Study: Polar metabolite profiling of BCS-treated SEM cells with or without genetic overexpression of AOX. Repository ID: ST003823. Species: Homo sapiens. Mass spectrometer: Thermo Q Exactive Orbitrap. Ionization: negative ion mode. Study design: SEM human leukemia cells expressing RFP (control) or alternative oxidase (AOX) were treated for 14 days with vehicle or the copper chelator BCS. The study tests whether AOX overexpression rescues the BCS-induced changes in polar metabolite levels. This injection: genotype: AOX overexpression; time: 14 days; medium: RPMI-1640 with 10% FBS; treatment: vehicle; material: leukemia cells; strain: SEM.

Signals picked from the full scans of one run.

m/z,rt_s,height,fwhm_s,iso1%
269.248,746,9.3e4,8,-
269.212,746,8.2e4,6,-
335.016,746,8.2e4,5,-
503.946,748,1.7e5,14,-
98.490,748,1.4e5,8,-
187.098,748,1.3e5,321,-
177.029,748,1.2e5,80,-
482.978,748,1.2e5,8,-
98.967,748,1.2e5,320,-
144.111,748,1.1e5,294,-
90.971,748,1.0e5,309,-
359.025,748,8.7e4,9,-
291.160,748,8.3e4,6,-
116.035,748,7.5e4,323,-
385.062,748,7.3e4,5,-
393.986,748,6.4e4,8,-
235.942,748,6.0e4,28,-
380.052,749,8.7e4,5,-
174.012,749,2.1e5,12,-
205.160,749,1.7e5,320,-
171.987,749,1.5e5,9,-
460.900,749,1.5e5,18,-
113.024,749,1.5e5,130,-
185.112,749,1.1e5,320,-
354.960,749,1.0e5,8,-
227.021,749,1.0e5,11,-
109.040,749,9.3e4,11,-
242.176,749,8.4e4,5,-
143.035,749,8.3e4,59,-
408.046,749,8.2e4,11,-
322.980,749,7.0e4,5,-
521.956,749,6.2e4,5,-
500.972,749,6.0e4,27,-
221.082,749,6.0e4,3,-
228.014,749,6.0e4,5,-
304.079,751,1.9e5,8,-
131.035,751,1.6e5,329,-
251.971,751,7.0e4,5,-
163.113,751,6.5e4,317,-
111.020,751,6.4e4,320,-
85.029,752,4.8e5,17,-
166.054,752,2.1e5,331,-
349.041,752,1.6e5,10,-
71.014,752,1.3e5,320,-
154.048,752,8.5e4,5,-
112.012,752,8.2e4,11,-
183.103,752,7.4e4,314,-
241.145,752,7.3e4,8,-
220.147,752,6.8e4,3,-
259.961,754,7.8e4,11,-
115.076,754,8.6e5,44,7
319.031,754,3.1e5,12,-
83.014,754,1.8e5,18,-
73.029,754,1.7e5,219,-
235.170,754,1.3e5,193,25
98.025,754,1.2e5,331,-
339.057,754,8.6e4,15,28
201.981,754,8.4e4,9,-
103.040,754,8.1e4,25,-
157.051,754,7.9e4,314,-
133.087,754,7.9e4,315,-
161.046,754,7.9e4,315,-
276.983,754,7.8e4,10,-
93.001,754,7.5e4,12,-
152.035,754,6.8e4,312,-
173.118,754,6.4e4,15,-
74.991,756,1.5e5,323,-
150.002,756,1.4e5,330,-
351.057,756,1.1e5,13,22
461.057,756,1.0e5,13,-
155.071,756,7.4e4,317,-
131.071,756,6.8e4,312,-
133.014,756,6.5e4,108,-
233.030,756,6.2e4,16,-
516.965,757,1.5e5,17,-
96.977,757,9.8e4,320,-
201.113,757,8.5e4,315,-
388.945,757,8.4e4,37,-
112.999,759,6.2e4,309,-
116.983,762,7.4e5,8,-
112.988,762,2.1e5,6,-
121.029,763,7.0e5,9,-
422.087,763,6.4e4,9,-
565.098,764,1.2e5,27,-
503.981,764,1.1e5,20,26
185.118,766,9.9e4,320,-
75.009,768,5.3e5,318,-
147.030,768,5.1e5,302,-
142.027,768,7.9e4,20,-
427.054,769,8.3e4,19,23
116.983,769,1.3e6,14,3
169.014,769,1.5e5,20,-
97.029,769,1.4e5,29,-
137.024,769,8.1e4,317,-
88.988,769,6.5e4,94,-
392.047,771,4.6e5,20,-
125.024,771,7.0e5,20,-
112.988,771,2.3e5,12,-
408.042,771,7.3e4,20,-
172.025,773,1.2e6,20,7
